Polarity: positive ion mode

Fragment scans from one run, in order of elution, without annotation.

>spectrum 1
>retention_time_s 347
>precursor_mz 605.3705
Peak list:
(89.0585, 13)
(107.0834, 7)
(125.0907, 8)
(131.0772, 5)
(133.0848, 14)
(155.1424, 6)
(171.1010, 6)
(233.1524, 6)
(264.2422, 6)
(307.2646, 26)
(308.2702, 13)
(333.1562, 6)
(338.2650, 7)
(339.2824, 5)
(361.1996, 6)
(361.2698, 6)
(377.2196, 5)
(493.2577, 8)
(581.3231, 6)
(585.3524, 12)
(585.8672, 10)
(586.3707, 6)
(593.8692, 7)
(602.3617, 33)
(603.3668, 28)
(603.4006, 40)
(603.8536, 12)
(605.3729, 100)

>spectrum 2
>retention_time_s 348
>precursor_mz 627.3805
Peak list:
(89.0576, 13)
(123.1144, 5)
(133.0873, 7)
(135.0813, 4)
(215.1268, 7)
(227.1267, 6)
(240.1582, 5)
(246.9252, 5)
(259.1743, 7)
(261.0385, 4)
(267.9617, 6)
(269.9437, 7)
(307.2631, 28)
(542.0079, 5)
(607.3882, 13)
(607.8783, 6)
(608.9171, 5)
(615.8521, 6)
(616.8657, 6)
(623.0620, 5)
(624.0306, 32)
(624.3707, 20)
(624.8763, 24)
(625.0386, 11)
(625.3270, 12)
(625.3738, 32)
(625.8759, 8)
(627.3878, 100)

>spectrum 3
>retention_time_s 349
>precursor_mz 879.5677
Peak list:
(142.0973, 3)
(171.0972, 4)
(177.1245, 3)
(184.0735, 5)
(189.1276, 3)
(195.1210, 4)
(240.0754, 3)
(246.1179, 4)
(307.2611, 3)
(353.1706, 4)
(465.3078, 3)
(469.1907, 3)
(510.1790, 3)
(522.2637, 5)
(572.2502, 3)
(581.3190, 5)
(781.4592, 5)
(781.5363, 9)
(782.5262, 5)
(797.8987, 3)
(841.5732, 4)
(845.5197, 4)
(875.5030, 6)
(876.5379, 8)
(877.4483, 5)
(877.5066, 9)
(877.5377, 9)
(879.5696, 100)

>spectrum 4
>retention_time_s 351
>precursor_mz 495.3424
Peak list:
(89.0554, 11)
(99.0778, 9)
(105.0692, 14)
(113.0999, 10)
(139.0819, 12)
(169.0473, 10)
(177.1188, 9)
(199.1271, 14)
(205.1227, 13)
(207.1389, 9)
(222.9812, 9)
(236.1453, 10)
(237.0560, 12)
(237.1403, 11)
(245.1346, 10)
(245.1599, 10)
(261.2044, 10)
(299.2588, 12)
(308.2535, 9)
(446.7816, 14)
(465.1944, 9)
(492.2917, 12)
(492.3285, 15)
(492.3879, 10)
(493.2624, 15)
(493.2909, 21)
(493.3253, 18)
(495.3448, 100)

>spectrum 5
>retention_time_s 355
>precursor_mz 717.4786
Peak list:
(133.0844, 5)
(165.0527, 4)
(171.1387, 5)
(177.1150, 4)
(205.0130, 6)
(269.1408, 4)
(279.2320, 4)
(305.2455, 4)
(307.2597, 6)
(312.2076, 5)
(323.2600, 7)
(363.2031, 4)
(419.1857, 6)
(421.1850, 4)
(421.2335, 8)
(453.7607, 4)
(490.2628, 4)
(515.9483, 4)
(620.1354, 4)
(663.3928, 4)
(679.3989, 5)
(713.9177, 5)
(714.3819, 4)
(714.4280, 18)
(714.9289, 21)
(715.4255, 16)
(715.9329, 4)
(717.4788, 100)

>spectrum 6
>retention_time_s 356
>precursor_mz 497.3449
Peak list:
(89.0570, 1)
(121.0982, 1)
(151.1037, 1)
(155.1009, 2)
(177.1126, 1)
(179.1774, 1)
(183.1121, 1)
(184.0735, 11)
(227.1237, 1)
(245.1369, 1)
(296.0630, 1)
(307.2645, 3)
(308.2650, 1)
(337.2603, 2)
(345.0282, 1)
(409.2473, 1)
(446.2816, 1)
(451.2557, 1)
(463.3672, 1)
(473.1704, 1)
(475.3267, 1)
(494.3028, 3)
(494.8110, 1)
(495.1769, 1)
(495.2760, 2)
(495.3430, 11)
(495.8075, 1)
(497.3449, 100)

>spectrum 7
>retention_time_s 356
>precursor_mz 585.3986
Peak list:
(85.0630, 1)
(89.0578, 1)
(145.0862, 2)
(177.0837, 2)
(185.1026, 1)
(215.1274, 2)
(227.1106, 3)
(249.0463, 1)
(264.2545, 2)
(267.0378, 2)
(287.1966, 1)
(288.1587, 1)
(307.2599, 3)
(323.2622, 6)
(324.2620, 3)
(363.2671, 2)
(425.1826, 2)
(503.3002, 2)
(503.3322, 3)
(517.3185, 2)
(534.8294, 3)
(567.3307, 3)
(574.3663, 2)
(582.3472, 18)
(582.8494, 7)
(583.3555, 11)
(583.4025, 4)
(585.3976, 100)

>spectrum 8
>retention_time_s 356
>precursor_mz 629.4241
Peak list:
(81.0706, 4)
(89.0529, 4)
(125.0940, 4)
(133.0858, 8)
(207.1097, 4)
(221.1395, 3)
(233.0568, 3)
(249.0398, 3)
(261.1621, 4)
(285.1124, 3)
(307.2675, 5)
(323.2545, 5)
(324.2613, 4)
(325.2734, 4)
(335.2232, 6)
(337.2390, 4)
(421.2648, 5)
(473.7466, 4)
(578.8744, 4)
(591.3398, 6)
(613.4517, 5)
(622.8932, 5)
(625.8648, 4)
(626.3732, 38)
(626.8734, 35)
(627.3833, 15)
(627.8775, 5)
(629.4246, 100)

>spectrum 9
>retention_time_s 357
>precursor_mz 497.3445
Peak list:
(87.0428, 2)
(89.0580, 3)
(95.0811, 2)
(123.0806, 3)
(124.9995, 3)
(125.0979, 2)
(153.1052, 2)
(184.0709, 19)
(185.0864, 2)
(186.0636, 2)
(213.1332, 3)
(227.1336, 2)
(245.1378, 2)
(307.1105, 2)
(307.2603, 6)
(324.2556, 3)
(334.9775, 2)
(401.3179, 2)
(435.2410, 2)
(445.3317, 2)
(446.2899, 2)
(454.3409, 3)
(459.1779, 2)
(494.2775, 3)
(494.3143, 3)
(494.7364, 2)
(495.3399, 26)
(497.3444, 100)

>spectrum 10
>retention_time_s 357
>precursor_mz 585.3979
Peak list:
(80.0528, 3)
(131.0919, 3)
(151.1133, 4)
(153.1253, 6)
(162.1310, 4)
(168.0855, 3)
(197.0880, 4)
(245.0780, 3)
(260.0777, 3)
(287.1429, 3)
(308.2679, 4)
(317.2065, 4)
(323.2586, 6)
(355.1669, 3)
(365.2308, 3)
(443.2189, 4)
(501.2642, 3)
(511.8008, 3)
(558.0197, 4)
(565.3635, 3)
(566.4078, 3)
(569.2977, 3)
(571.3522, 3)
(582.3472, 39)
(582.8506, 34)
(583.2645, 4)
(583.3512, 25)
(585.3924, 100)

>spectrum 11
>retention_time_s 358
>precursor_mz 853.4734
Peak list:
(89.0554, 6)
(143.1075, 9)
(184.0762, 13)
(195.1154, 6)
(199.0963, 10)
(207.1409, 8)
(227.1292, 7)
(263.1628, 8)
(287.1619, 9)
(323.2860, 7)
(350.1534, 9)
(403.2399, 9)
(471.2253, 7)
(471.2825, 7)
(563.5479, 7)
(582.4291, 9)
(586.2471, 7)
(715.2655, 6)
(849.5471, 63)
(849.9905, 8)
(850.2010, 7)
(850.4774, 16)
(850.5492, 35)
(851.4350, 19)
(851.5123, 20)
(851.5598, 29)
(851.9141, 7)
(853.4718, 100)

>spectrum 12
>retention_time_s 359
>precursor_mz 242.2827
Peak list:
(85.1000, 4)
(99.0797, 9)
(109.0964, 6)
(125.0966, 6)
(159.0339, 6)
(179.0521, 6)
(181.0722, 6)
(192.0062, 4)
(193.0550, 4)
(206.8622, 7)
(221.0333, 5)
(222.0769, 9)
(242.2838, 100)

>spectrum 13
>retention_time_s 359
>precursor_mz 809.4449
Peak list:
(111.0775, 7)
(171.0669, 8)
(177.1119, 9)
(184.0730, 74)
(189.0243, 7)
(243.1500, 11)
(263.0819, 11)
(279.2305, 7)
(307.2631, 8)
(323.2578, 13)
(339.2603, 8)
(341.1301, 7)
(415.1990, 8)
(463.2463, 7)
(483.3242, 7)
(537.3311, 7)
(666.8555, 7)
(754.9243, 7)
(794.4880, 8)
(805.3824, 8)
(805.4838, 34)
(805.5300, 55)
(806.3808, 11)
(806.4704, 24)
(806.5406, 30)
(807.4694, 35)
(807.5366, 32)
(809.4448, 100)

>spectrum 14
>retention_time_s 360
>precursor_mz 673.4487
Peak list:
(215.1308, 2)
(223.1193, 3)
(227.1258, 4)
(260.1565, 2)
(279.2280, 3)
(307.2617, 6)
(333.1375, 2)
(335.2413, 2)
(353.1765, 2)
(402.1758, 2)
(404.3083, 2)
(449.3049, 3)
(467.3110, 7)
(485.3306, 5)
(486.3347, 2)
(526.3011, 3)
(580.8701, 2)
(636.4302, 3)
(653.4331, 3)
(655.3785, 2)
(664.3723, 2)
(670.3996, 10)
(670.4367, 6)
(670.4868, 2)
(670.9091, 13)
(671.4100, 15)
(671.8973, 6)
(673.4484, 100)

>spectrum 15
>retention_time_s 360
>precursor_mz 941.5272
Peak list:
(133.0865, 3)
(171.0526, 3)
(177.1126, 3)
(215.1280, 3)
(227.2064, 3)
(232.0920, 2)
(307.2639, 3)
(317.2023, 3)
(323.2509, 3)
(335.1530, 2)
(336.9999, 3)
(352.1836, 3)
(391.1897, 4)
(511.2264, 2)
(540.8326, 3)
(557.3167, 3)
(567.3142, 3)
(593.1964, 3)
(710.3866, 2)
(737.4291, 3)
(900.5876, 2)
(937.5204, 6)
(937.6060, 10)
(938.5682, 7)
(938.6210, 11)
(939.1782, 3)
(939.5544, 9)
(941.5276, 100)

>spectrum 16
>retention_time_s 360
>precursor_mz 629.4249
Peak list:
(92.9932, 2)
(105.0684, 3)
(109.1011, 2)
(133.1028, 2)
(149.0983, 2)
(189.1221, 3)
(194.0749, 2)
(199.1338, 3)
(215.1300, 3)
(233.0686, 2)
(242.1138, 2)
(307.2536, 3)
(308.2700, 2)
(321.1194, 2)
(333.1979, 2)
(338.1687, 2)
(403.3270, 2)
(418.2673, 2)
(440.2934, 2)
(468.3054, 2)
(611.3594, 4)
(611.4364, 2)
(614.4313, 2)
(626.3163, 3)
(626.3721, 10)
(626.8767, 8)
(627.3803, 13)
(629.4219, 100)

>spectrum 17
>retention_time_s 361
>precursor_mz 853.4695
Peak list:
(125.0940, 6)
(149.1367, 4)
(189.1061, 4)
(199.1349, 3)
(215.1331, 3)
(225.1272, 4)
(226.1263, 3)
(227.9676, 3)
(307.2612, 3)
(323.2568, 3)
(329.2084, 3)
(344.1520, 4)
(493.7874, 3)
(593.3572, 3)
(596.0764, 3)
(679.8039, 3)
(842.4401, 3)
(849.3940, 3)
(849.5521, 18)
(849.9893, 7)
(850.4790, 7)
(850.5513, 14)
(850.8384, 3)
(850.9763, 5)
(851.4340, 4)
(851.5385, 10)
(851.5560, 12)
(853.4723, 100)

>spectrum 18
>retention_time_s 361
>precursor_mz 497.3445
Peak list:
(89.0573, 1)
(99.0423, 1)
(105.0666, 1)
(111.1140, 1)
(125.0955, 1)
(173.1291, 1)
(177.1071, 1)
(184.0739, 4)
(211.1347, 1)
(221.1399, 1)
(222.9786, 1)
(227.1977, 1)
(235.0839, 1)
(249.1117, 1)
(271.2365, 1)
(273.1745, 1)
(307.2620, 3)
(323.2507, 1)
(351.7002, 1)
(442.1843, 1)
(490.8268, 1)
(494.2999, 2)
(494.3330, 2)
(494.7961, 1)
(495.2891, 5)
(495.3421, 22)
(495.7856, 1)
(497.3440, 100)

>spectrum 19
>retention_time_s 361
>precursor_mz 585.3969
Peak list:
(124.0788, 1)
(133.0845, 2)
(161.0609, 1)
(162.1318, 1)
(193.1776, 1)
(194.1316, 1)
(217.1233, 4)
(227.1260, 1)
(227.1996, 4)
(230.1524, 1)
(283.0800, 2)
(292.6828, 1)
(298.1397, 1)
(305.1333, 1)
(307.2584, 3)
(317.1821, 1)
(323.2596, 2)
(415.2545, 1)
(429.1037, 1)
(538.2674, 1)
(547.4156, 1)
(548.4208, 2)
(582.3475, 8)
(582.8492, 7)
(583.3132, 2)
(583.3546, 6)
(583.8718, 1)
(585.3953, 100)

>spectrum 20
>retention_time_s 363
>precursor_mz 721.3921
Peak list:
(125.0953, 6)
(175.1024, 4)
(183.1066, 4)
(184.0701, 5)
(227.1269, 8)
(235.1295, 5)
(288.1974, 5)
(303.1865, 5)
(307.2590, 17)
(357.1607, 4)
(399.2146, 4)
(415.2610, 4)
(467.3081, 4)
(477.2946, 7)
(515.2971, 5)
(537.3339, 5)
(650.4059, 5)
(717.4780, 80)
(717.9436, 5)
(718.2293, 4)
(718.3065, 6)
(718.4108, 8)
(718.4775, 72)
(718.9223, 5)
(719.3596, 5)
(719.4111, 10)
(719.4861, 37)
(721.3928, 100)

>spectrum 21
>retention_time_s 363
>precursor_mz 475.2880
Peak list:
(81.0685, 9)
(85.0617, 7)
(109.0981, 9)
(133.0847, 16)
(177.1139, 12)
(178.1157, 10)
(201.1638, 10)
(207.0613, 8)
(227.2008, 85)
(323.2649, 10)
(360.6676, 7)
(383.6927, 8)
(409.1197, 10)
(411.1261, 7)
(431.1595, 9)
(437.3287, 7)
(439.3504, 10)
(449.1666, 16)
(454.1645, 36)
(457.3866, 7)
(472.1787, 11)
(472.2790, 16)
(472.3416, 13)
(472.7784, 19)
(473.2448, 7)
(473.2942, 15)
(473.3352, 30)
(475.2876, 100)

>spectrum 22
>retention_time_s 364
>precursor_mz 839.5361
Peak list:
(149.0607, 1)
(160.9891, 1)
(177.1154, 1)
(184.0735, 2)
(215.1276, 1)
(227.1988, 6)
(228.2058, 3)
(321.2390, 1)
(322.1776, 1)
(352.2609, 1)
(541.2821, 1)
(551.0853, 1)
(639.3536, 1)
(656.3787, 1)
(834.4515, 1)
(835.5403, 3)
(835.5855, 5)
(836.0171, 1)
(836.4790, 2)
(836.5763, 4)
(836.9925, 1)
(837.0324, 1)
(837.3915, 1)
(837.4274, 1)
(837.4861, 2)
(837.5513, 4)
(837.9514, 1)
(839.5358, 100)

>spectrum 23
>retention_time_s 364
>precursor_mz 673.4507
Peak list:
(89.0563, 3)
(159.1026, 3)
(171.0608, 2)
(171.1252, 2)
(184.0699, 2)
(201.1685, 2)
(227.1302, 2)
(235.1416, 2)
(285.1341, 2)
(301.1515, 2)
(308.2656, 3)
(319.1915, 2)
(375.1990, 3)
(429.2191, 2)
(487.2975, 2)
(611.8241, 2)
(646.3936, 2)
(655.3768, 2)
(655.4097, 3)
(656.4005, 2)
(665.2767, 2)
(666.4059, 2)
(670.4176, 3)
(670.5123, 2)
(671.4177, 8)
(671.5007, 2)
(671.9271, 2)
(673.4483, 100)

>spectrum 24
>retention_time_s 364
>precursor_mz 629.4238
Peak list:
(111.0769, 1)
(133.0865, 2)
(151.1088, 1)
(177.1159, 1)
(221.1355, 2)
(275.1573, 1)
(289.1827, 1)
(303.2335, 2)
(307.2673, 4)
(308.2709, 2)
(309.2684, 2)
(321.2470, 3)
(337.1102, 1)
(357.2261, 1)
(421.3191, 2)
(449.2749, 1)
(491.0344, 1)
(553.4120, 1)
(592.4499, 1)
(611.3565, 3)
(612.3677, 2)
(626.3899, 5)
(626.8858, 1)
(627.3762, 6)
(627.4184, 6)
(627.8310, 1)
(627.8659, 1)
(629.4238, 100)

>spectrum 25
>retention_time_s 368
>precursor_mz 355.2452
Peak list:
(81.0732, 6)
(85.1005, 6)
(111.1274, 7)
(124.1183, 5)
(127.1092, 6)
(141.1624, 6)
(147.0806, 6)
(148.0806, 7)
(155.1442, 6)
(167.1038, 5)
(198.1551, 7)
(218.1173, 6)
(227.0916, 8)
(239.1899, 5)
(242.1578, 7)
(272.1501, 6)
(277.1381, 7)
(284.1048, 6)
(284.9870, 6)
(296.1748, 6)
(336.6852, 5)
(339.2288, 10)
(344.1871, 13)
(344.6958, 6)
(345.1953, 5)
(346.2047, 6)
(353.7350, 6)
(355.2477, 100)

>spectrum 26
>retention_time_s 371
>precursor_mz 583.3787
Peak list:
(109.1009, 8)
(133.0847, 6)
(134.0902, 3)
(147.1176, 4)
(156.1099, 6)
(169.1244, 3)
(177.1101, 7)
(211.0905, 3)
(217.1091, 3)
(217.1251, 4)
(227.1311, 6)
(307.2645, 9)
(308.2628, 4)
(309.7195, 6)
(325.2731, 8)
(326.2927, 3)
(371.2372, 6)
(393.2178, 5)
(399.2322, 4)
(432.2260, 4)
(433.2293, 8)
(440.1994, 4)
(565.3273, 3)
(579.8349, 4)
(580.3502, 12)
(580.8511, 10)
(581.3297, 75)
(583.3726, 100)

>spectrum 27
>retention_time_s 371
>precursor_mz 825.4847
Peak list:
(89.0580, 12)
(121.1030, 12)
(171.1009, 9)
(184.0733, 45)
(185.0789, 10)
(199.1268, 16)
(219.0398, 12)
(227.1285, 36)
(245.1396, 100)
(313.2742, 91)
(314.2778, 21)
(323.2636, 9)
(324.2531, 12)
(337.2035, 13)
(377.1479, 10)
(425.3079, 11)
(451.3146, 10)
(483.3685, 59)
(484.3691, 21)
(501.3761, 32)
(741.3486, 10)
(821.4650, 10)
(821.5096, 12)
(822.5049, 14)
(822.9551, 12)
(823.4939, 22)
(823.5305, 21)
(825.4868, 19)

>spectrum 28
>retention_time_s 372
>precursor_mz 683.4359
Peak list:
(133.0870, 4)
(145.0898, 3)
(177.1096, 4)
(184.0749, 4)
(205.0174, 2)
(215.1273, 4)
(227.1241, 3)
(235.1109, 3)
(307.2678, 4)
(324.2177, 3)
(325.2829, 3)
(331.1718, 3)
(369.1710, 3)
(493.2767, 3)
(597.3203, 5)
(598.3411, 3)
(612.3424, 2)
(647.3988, 3)
(658.3515, 2)
(667.3823, 2)
(680.3883, 3)
(680.4101, 4)
(680.4627, 3)
(681.3632, 3)
(681.4255, 7)
(681.4692, 5)
(681.9112, 2)
(683.4330, 100)

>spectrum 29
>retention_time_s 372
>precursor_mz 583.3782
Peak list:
(89.0573, 7)
(133.0824, 5)
(139.1171, 4)
(147.0822, 4)
(147.1144, 4)
(177.1031, 3)
(217.1230, 8)
(222.1396, 4)
(263.2399, 5)
(270.1402, 3)
(277.0993, 3)
(304.1829, 4)
(307.2625, 9)
(325.2751, 9)
(329.1445, 4)
(385.1794, 3)
(434.2980, 4)
(466.2907, 3)
(515.3041, 4)
(542.3631, 3)
(558.0007, 4)
(563.3646, 4)
(567.8660, 3)
(580.3443, 18)
(580.6555, 3)
(580.8530, 8)
(581.3396, 25)
(583.3740, 100)

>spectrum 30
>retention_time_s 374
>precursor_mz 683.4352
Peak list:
(89.0587, 4)
(97.1024, 3)
(107.0851, 2)
(133.0852, 3)
(177.1176, 2)
(184.0764, 5)
(189.1179, 2)
(204.0761, 2)
(221.0274, 2)
(263.0890, 4)
(287.1514, 3)
(303.1360, 2)
(307.2611, 4)
(318.1939, 3)
(352.1586, 3)
(369.1706, 4)
(429.3006, 2)
(473.7784, 3)
(523.3304, 3)
(593.3492, 2)
(597.3266, 3)
(672.3795, 2)
(677.4389, 2)
(680.4289, 7)
(680.9077, 4)
(681.4370, 11)
(681.4978, 3)
(683.4352, 100)
